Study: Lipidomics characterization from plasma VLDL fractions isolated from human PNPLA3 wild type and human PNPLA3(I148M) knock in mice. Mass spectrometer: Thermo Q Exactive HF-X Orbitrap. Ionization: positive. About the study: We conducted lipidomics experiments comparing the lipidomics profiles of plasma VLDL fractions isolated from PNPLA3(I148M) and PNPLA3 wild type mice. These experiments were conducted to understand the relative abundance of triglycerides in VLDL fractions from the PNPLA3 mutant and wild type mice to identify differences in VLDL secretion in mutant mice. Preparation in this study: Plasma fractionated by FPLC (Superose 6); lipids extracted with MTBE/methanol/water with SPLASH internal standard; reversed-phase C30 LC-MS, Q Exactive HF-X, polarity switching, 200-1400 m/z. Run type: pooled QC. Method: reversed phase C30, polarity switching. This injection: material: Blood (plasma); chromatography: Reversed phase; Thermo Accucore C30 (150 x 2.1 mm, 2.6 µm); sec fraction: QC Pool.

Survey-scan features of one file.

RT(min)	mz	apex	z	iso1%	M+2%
1.22	204.1747	2.6e5	-	-	-
1.22	308.2065	2.3e5	-	-	-
1.22	202.1437	2.2e5	-	-	-
1.22	323.1462	2.1e5	-	-	-
1.22	346.2523	2.0e5	-	-	-
1.22	234.1851	1.8e5	-	-	-
1.22	233.1747	1.7e5	-	-	-
1.22	327.1413	1.7e5	-	-	-
1.22	378.2122	1.7e5	-	-	-
1.22	206.1176	1.7e5	-	-	-
1.24	235.1903	1.0e6	1	18	25
1.24	323.2426	6.1e5	-	-	-
1.24	440.3218	3.8e5	1	32	-
1.24	272.2218	2.9e5	-	-	-
1.24	227.1641	2.6e5	-	-	-
1.24	412.2905	2.4e5	-	-	-
1.24	306.2901	2.4e5	-	-	-
1.24	286.2375	2.2e5	-	-	-
1.24	304.1751	2.0e5	-	-	-
1.24	470.3323	2.0e5	-	-	-
1.24	293.1085	1.9e5	-	-	-
1.24	326.1957	1.7e5	-	-	-
1.24	338.2170	1.7e5	-	-	-
1.25	345.2034	9.0e5	-	-	-
1.27	207.1702	1.1e6	-	-	-
1.27	279.0931	7.9e5	-	-	-
1.27	505.3347	5.0e5	1	34	-
1.27	357.9558	3.7e5	-	-	-
1.27	368.2632	2.2e5	-	-	-
1.27	341.2517	2.2e5	-	-	-
1.27	359.9537	2.1e5	-	-	-
1.27	267.1946	1.9e5	-	-	-
1.29	323.2205	2.0e5	-	-	-
1.32	305.2107	4.8e5	-	-	-
1.32	354.2848	3.3e5	-	-	-
1.32	563.3770	2.8e5	-	-	-
1.32	340.2113	2.4e5	-	-	-
1.32	556.4056	2.2e5	-	-	-
1.32	368.2795	2.1e5	-	-	-
1.33	293.2320	1.1e6	1	14	-
1.33	393.2858	5.1e5	1	22	-
1.33	230.1903	5.0e5	1	21	-
1.33	376.2590	3.0e5	1	25	-
1.33	255.1951	2.1e5	-	-	-
1.33	310.2352	1.9e5	-	-	-
1.33	346.2071	1.9e5	-	-	-
1.33	312.1797	1.8e5	-	-	-
1.34	310.2585	1.1e6	1	16	-
1.34	277.1426	4.8e5	-	-	-
1.34	315.2140	3.5e5	-	-	-
1.36	299.1826	1.1e6	1	17	-
1.36	255.1565	5.8e5	-	-	-
1.36	338.2533	4.6e5	-	-	-
1.36	294.2274	4.3e5	-	-	-
1.36	277.2008	2.1e5	-	-	-
1.36	343.2089	2.0e5	-	-	-
1.38	412.3269	2.9e5	-	-	-
1.38	253.1783	2.2e5	-	-	-
1.39	271.1877	6.5e5	1	12	-
1.39	266.2324	6.1e5	1	14	-
1.39	614.4482	1.7e5	-	-	-
1.41	315.1220	1.1e6	1	18	-
1.41	514.3952	9.6e5	1	28	8
1.41	351.2741	3.1e5	-	-	-
1.41	353.0783	2.5e5	-	-	-
1.44	373.2561	3.2e5	-	-	-
1.44	227.2005	1.7e5	-	-	-
1.47	260.2010	1.8e5	-	-	-
1.48	288.2894	6.5e5	-	-	-
1.48	470.3687	2.3e5	-	-	-
1.50	674.5051	8.7e5	1	38	9
1.50	572.4373	6.5e5	1	30	9
1.50	263.2004	2.6e5	-	-	-
1.50	298.2374	2.2e5	-	-	-
1.50	307.2478	1.8e5	-	-	-
1.51	272.2582	5.9e5	-	-	-
1.51	242.2841	5.3e5	1	17	-
1.51	324.2743	2.6e5	-	-	-
1.53	250.1590	2.3e5	-	-	-
1.54	214.2529	3.3e5	1	18	-
1.57	528.4109	1.7e5	1	37	-
1.59	332.2793	2.3e5	-	-	-
1.59	209.1900	1.8e5	-	-	-
1.60	337.2346	3.8e5	-	-	-
1.60	271.1691	2.3e5	1	27	-
1.62	732.5471	6.0e5	1	50	14
1.62	304.2996	4.2e5	1	27	-
1.62	268.1906	3.5e5	-	-	-
1.62	258.2216	2.4e5	-	-	-
1.63	630.4790	4.1e5	1	38	-
1.65	484.3845	8.3e5	1	28	-
1.65	289.2371	3.5e5	-	-	-
1.65	289.2160	2.2e5	1	25	-
1.66	307.2264	2.3e5	-	-	-
1.68	264.1744	3.2e5	-	-	-
1.68	324.2531	1.8e5	-	-	-
1.69	329.2083	2.6e5	-	-	-
1.74	429.4051	1.0e6	1	30	-
1.74	790.5889	4.6e5	1	46	12
1.75	288.2531	4.1e5	1	16	-
1.77	688.5208	4.6e5	1	44	-
1.78	431.2176	5.3e5	1	28	-
1.78	381.1096	4.1e5	1	20	-
1.80	542.4266	5.9e5	1	30	-
1.80	417.4049	2.0e5	1	34	-
1.80	387.1910	1.9e5	1	25	-
1.84	232.1121	4.8e5	1	20	-
1.84	310.1795	2.4e5	-	-	-
1.86	312.2295	4.6e5	1	22	-
1.86	309.2420	3.3e5	1	19	-
1.86	326.2688	2.8e5	1	26	-
1.86	354.3001	2.0e5	-	-	-
1.87	311.2091	2.2e5	-	-	-
1.89	291.2315	7.4e5	1	21	-
1.89	355.2352	2.9e5	-	-	-
1.89	848.6313	2.8e5	1	43	-
1.89	211.1096	2.6e5	-	-	-
1.89	330.1799	1.8e5	-	-	-
1.90	289.1537	1.9e5	-	-	-
1.92	261.0657	8.8e5	-	-	-
1.92	226.0120	5.3e5	-	-	-
1.92	256.0867	4.7e5	-	-	-
1.92	201.0082	4.7e5	-	-	-
1.92	261.1306	4.3e5	-	-	-
1.92	224.0117	3.9e5	-	-	-
1.92	331.2086	3.3e5	-	-	-
1.92	305.1571	2.6e5	-	-	-
1.92	432.2806	2.4e5	-	-	-
1.92	601.4717	2.3e5	-	-	-
1.92	228.0074	2.1e5	-	-	-
1.95	455.4207	7.4e5	1	28	-
1.96	378.3209	4.1e5	1	22	-
1.96	316.3209	1.7e5	-	-	-
1.98	399.2506	1.1e6	1	21	-
1.98	383.2039	1.8e5	-	-	-
1.99	209.0809	2.1e5	-	-	-
2.01	342.1674	2.3e5	-	-	-
2.01	205.0860	1.9e5	-	-	-
2.02	324.2167	5.0e5	1	20	-
2.02	265.1433	1.9e5	-	-	-
2.04	302.3051	2.2e5	-	-	-
2.05	620.4371	1.7e5	1	36	-
2.07	475.4471	5.0e5	1	30	-
2.08	576.4110	2.5e5	1	38	-
2.08	228.2685	2.1e5	-	-	-
2.10	532.3847	2.5e5	1	38	-
2.10	264.0901	2.1e5	1	23	-
2.11	406.1382	8.2e5	1	32	17
2.11	411.0936	4.9e5	1	36	20
2.11	298.0815	2.5e5	-	-	-
2.13	371.1011	7.3e5	1	30	21
2.13	209.1025	3.7e5	-	-	-
2.13	341.1086	3.1e5	1	21	-
2.13	251.1496	2.4e5	-	-	-
2.13	484.3844	1.9e5	-	-	-
2.13	299.0787	1.8e5	-	-	-
2.14	488.3582	2.4e5	1	34	-
2.16	444.3317	2.7e5	1	24	-
2.16	400.3057	2.2e5	-	-	-
2.17	440.3584	2.0e5	-	-	-
2.22	501.4627	4.5e5	1	36	-
2.23	258.2791	5.5e5	1	20	-
2.26	332.3309	3.5e5	1	28	-
2.28	494.3242	8.8e5	1	28	-
2.28	426.2178	2.5e5	-	-	-
2.28	491.3740	2.3e5	2	52	-
2.29	269.2086	3.0e5	-	-	-
2.29	343.3681	1.9e5	1	28	-
2.34	425.2144	1.1e6	-	-	-
2.34	403.2326	1.1e6	1	20	-
2.34	448.2904	1.7e5	-	-	-
2.40	526.2930	5.0e5	1	31	-
2.41	387.3943	1.0e6	1	28	4
2.41	313.2137	2.3e5	-	-	-
2.41	308.2583	1.8e5	-	-	-
2.43	273.2211	2.0e5	-	-	-
2.46	355.9341	3.9e5	-	-	-
2.46	369.3839	1.8e5	-	-	-
2.47	329.2105	2.2e5	1	27	-
2.50	445.4364	4.6e5	1	31	-
2.50	678.4793	2.3e5	1	39	-
2.52	634.4528	3.1e5	1	36	-
2.52	304.2485	2.0e5	-	-	-
2.53	502.2930	3.0e5	1	26	-
2.56	590.4267	3.6e5	1	31	-
2.56	354.3366	1.7e5	-	-	-
2.58	413.4101	9.7e5	1	29	-
2.58	482.3243	3.5e5	1	29	-
2.58	311.2190	1.8e5	-	-	-
2.58	289.2373	1.8e5	-	-	-
2.58	326.3779	1.7e5	-	-	-
2.59	546.4004	3.5e5	1	33	-
2.59	306.2636	1.9e5	-	-	-
2.62	353.9359	8.4e5	-	-	-
2.62	502.3741	3.9e5	1	28	-
2.62	458.3477	3.0e5	-	-	-
2.68	414.3213	2.6e5	-	-	-
2.74	293.2473	7.7e5	1	20	-
2.74	315.2293	5.2e5	1	19	-
2.74	275.2369	3.0e5	1	21	-
2.74	266.2841	2.0e5	-	-	-
2.74	310.2739	1.7e5	-	-	-
2.80	228.2322	3.8e5	-	-	-
2.86	546.3557	5.1e5	1	33	-
2.86	284.3310	3.3e5	-	-	-
2.94	503.4785	3.8e5	1	33	-
2.94	402.3576	2.5e5	-	-	-
2.95	400.3419	2.2e5	-	-	-
2.98	286.3101	3.9e5	1	26	-
2.98	301.0584	1.9e5	-	-	-
3.00	300.0608	2.6e5	-	-	-
3.00	373.0804	2.2e5	-	-	-
3.01	415.1273	9.9e5	1	32	22
3.01	283.1210	9.7e5	1	12	-
3.01	251.1493	9.6e5	-	-	-
3.01	224.0623	9.4e5	1	8	-
3.01	356.3520	8.9e5	1	30	-
3.01	225.0428	7.3e5	-	-	-
3.01	281.0502	6.8e5	-	-	-
3.01	484.1518	5.2e5	1	30	-
3.01	248.0588	3.2e5	-	-	-
3.01	429.0886	3.2e5	1	43	-
3.01	619.4443	3.1e5	-	-	-
3.01	467.1253	2.9e5	-	-	-
3.01	265.0893	2.6e5	-	-	-
3.01	536.1833	2.5e5	1	45	-
3.01	267.0897	2.5e5	-	-	-
3.01	285.1001	2.2e5	-	-	-
3.01	507.1681	2.2e5	1	44	-
3.01	207.0324	1.9e5	-	-	-
3.01	776.5731	1.8e5	-	-	-
3.03	732.5469	3.0e5	1	49	-
3.06	600.4684	8.6e5	-	-	-
3.06	242.0347	5.9e5	-	-	-
3.06	688.5208	5.7e5	1	41	-
3.06	261.1309	4.2e5	-	-	-
3.06	261.0657	3.1e5	-	-	-
3.06	305.1569	2.6e5	-	-	-
3.06	443.3343	2.3e5	-	-	-
3.06	371.2769	2.1e5	-	-	-
3.06	476.3060	1.9e5	-	-	-
3.06	750.5000	1.9e5	-	-	-
3.06	487.3607	1.8e5	-	-	-
3.07	644.4946	7.1e5	1	39	-
3.15	415.4256	6.3e5	1	36	-
3.15	426.3571	3.4e5	1	29	-
3.15	601.4718	2.9e5	-	-	-
3.16	242.2841	2.5e5	-	-	-
3.18	556.4421	1.0e6	1	32	7
3.19	518.3219	9.8e5	1	33	-
3.19	485.4678	2.1e5	-	-	-
3.21	312.3258	3.1e5	1	20	-
3.22	512.4159	9.7e5	1	28	7
3.25	311.2554	2.4e5	-	-	-
3.27	468.3896	9.9e5	1	28	-
3.31	424.3631	7.6e5	1	25	-
3.33	454.2926	2.3e5	-	-	-
3.34	469.3135	2.8e5	1	40	-
3.36	360.3622	4.8e5	1	36	-
3.38	551.3814	5.7e5	1	32	-
3.38	652.4185	3.4e5	1	34	-
3.38	363.3102	2.3e5	-	-	-
3.39	268.2997	4.9e5	1	24	-
3.44	632.4734	2.5e5	1	36	-
3.49	297.2399	2.9e5	1	14	-
3.51	588.4475	4.4e5	1	36	-
3.56	544.4212	9.0e5	1	35	6
3.56	415.4258	7.5e5	1	30	-
3.57	420.3321	3.7e5	1	25	-
3.59	425.2874	3.8e5	1	20	-
3.63	684.4452	4.6e5	1	40	-
3.65	439.3415	2.3e5	1	29	-
3.69	654.3323	7.2e5	1	38	9
3.69	637.3056	2.4e5	1	52	-
3.72	417.2975	4.3e5	1	27	-
3.72	548.3713	1.9e5	1	38	-
3.87	482.3612	3.1e5	1	36	-
3.99	510.3558	7.9e5	1	28	-
4.08	485.1150	2.1e5	1	31	-
4.10	508.3765	2.4e5	1	31	-
4.17	358.3678	9.6e5	1	26	-
4.23	300.2895	1.8e5	-	-	-
4.26	312.3622	6.4e5	1	22	-
4.26	242.0347	5.5e5	-	-	-
4.26	571.4614	5.3e5	-	-	-
4.26	261.0656	3.3e5	-	-	-
4.26	261.1308	3.0e5	-	-	-
4.26	224.0115	1.9e5	-	-	-
4.35	248.0587	5.7e5	-	-	-
4.35	266.0692	4.0e5	-	-	-
4.35	269.0690	3.6e5	-	-	-
4.35	369.3838	2.3e5	-	-	-
4.35	283.0301	2.1e5	-	-	-
4.35	285.0094	1.9e5	-	-	-
4.35	343.0876	1.7e5	-	-	-
4.35	580.1014	1.7e5	-	-	-
4.36	299.0616	6.8e5	-	-	-
4.36	625.2134	6.5e5	1	65	46
4.36	429.0885	6.3e5	1	20	-
4.36	568.1920	4.4e5	-	-	-
4.36	597.2201	4.1e5	-	-	-
4.36	250.0379	3.4e5	-	-	-
4.36	504.1085	3.1e5	-	-	-
4.36	287.0796	2.8e5	-	-	-
4.36	226.0421	2.2e5	-	-	-
4.36	266.0868	1.9e5	-	-	-
4.36	301.4883	1.7e5	-	-	-
4.36	401.0752	1.7e5	-	-	-
4.38	322.0774	6.7e5	1	31	-
4.38	281.0511	6.5e5	-	-	-
4.38	610.2028	5.8e5	1	43	29
4.38	298.0816	5.7e5	-	-	-
4.38	503.1072	5.7e5	-	-	-
4.38	345.0668	5.7e5	-	-	-
4.38	267.0897	5.0e5	-	-	-
4.38	596.2232	4.6e5	-	-	-
4.38	299.0790	4.0e5	-	-	-
4.38	224.8580	3.4e5	-	-	-
4.38	598.2207	2.7e5	-	-	-
4.38	489.1465	2.5e5	-	-	-
4.38	207.0323	2.4e5	-	-	-
4.38	227.0397	2.3e5	-	-	-
4.38	327.0562	2.2e5	-	-	-
4.38	505.1060	1.9e5	-	-	-
4.39	375.0952	7.8e5	-	-	-
4.39	338.1083	5.5e5	-	-	-
4.39	285.1002	3.8e5	-	-	-
4.39	368.4250	2.4e5	-	-	-
4.39	265.0896	2.3e5	-	-	-
4.41	308.0253	1.9e5	-	-	-
4.43	760.5780	3.0e5	-	-	-
4.47	804.6050	1.9e5	-	-	-
4.48	314.3415	2.9e5	1	25	-
4.53	430.3891	2.5e5	-	-	-
4.56	242.0348	7.3e5	-	-	-
4.56	261.0658	4.9e5	-	-	-
4.56	256.0868	2.9e5	-	-	-
4.56	261.1306	2.2e5	-	-	-
4.56	201.0083	2.1e5	-	-	-
4.59	717.5554	2.0e5	-	-	-
4.59	712.4763	1.8e5	1	35	-
4.63	716.5519	4.6e5	-	-	-
4.66	672.5261	7.0e5	1	40	10
4.68	482.1532	2.8e5	1	38	22
4.72	651.4429	2.2e5	-	-	-
4.74	628.4998	9.6e5	1	32	-
4.77	650.4394	5.4e5	-	-	-
4.77	270.3153	2.1e5	-	-	-
4.89	354.3000	8.2e5	1	21	-
4.98	546.3532	5.5e5	1	35	-
5.02	388.3937	3.1e5	1	31	-
5.02	453.3979	2.7e5	-	-	-
5.04	325.2711	5.2e5	1	18	-
5.06	452.3946	9.0e5	-	-	-
5.06	550.3871	4.6e5	1	32	-
5.12	408.3684	6.2e5	1	23	-
5.14	391.3416	2.0e5	-	-	-
5.18	482.3245	2.9e5	1	25	-
5.23	383.4441	4.9e5	-	-	-
5.24	364.3420	3.0e5	1	22	-
5.54	532.2432	5.3e5	1	44	21
5.54	371.1012	4.2e5	1	29	21
5.60	730.5685	2.0e5	-	-	-
5.62	614.1797	3.0e5	1	52	43
5.65	430.3641	2.8e5	1	30	-
5.66	408.3086	8.0e5	1	22	-
5.66	226.1802	7.4e5	1	12	-
5.66	209.1537	3.2e5	-	-	-
5.66	431.3844	3.2e5	1	21	-
5.66	686.5417	2.7e5	1	40	-
5.66	270.2427	1.9e5	-	-	-
5.77	642.5155	3.4e5	1	37	-
5.84	598.4893	4.2e5	1	45	-
5.86	594.1714	5.0e5	1	49	23
5.87	559.1340	2.8e5	1	51	23
5.89	561.1515	3.2e5	1	57	31
5.89	539.1456	1.8e5	-	-	-
5.89	596.1884	1.8e5	1	58	39
5.90	538.1451	3.2e5	-	-	-
5.93	554.4630	4.9e5	1	30	-
5.99	281.1970	1.7e5	-	-	-
6.02	226.1911	1.7e5	-	-	-
6.02	226.9515	1.7e5	-	-	-
6.03	510.4370	5.4e5	1	39	-
6.03	277.1284	1.9e5	-	-	-
6.03	271.2266	1.8e5	-	-	-
6.03	776.5724	1.7e5	-	-	-
6.06	237.1343	1.7e5	-	-	-
6.08	358.0676	2.3e5	-	-	-
6.11	628.2430	1.0e6	1	61	-
6.11	267.0896	4.1e5	-	-	-
6.11	628.2739	4.0e5	-	-	-
6.11	670.2151	3.8e5	-	-	-
6.11	637.1816	2.4e5	-	-	-
6.11	223.0585	1.9e5	-	-	-
6.12	577.1268	9.3e5	1	49	44
6.12	345.0669	6.4e5	1	23	-
6.12	672.2418	5.3e5	1	49	-
6.12	339.2867	4.6e5	-	-	-
6.12	538.3869	4.5e5	1	34	-
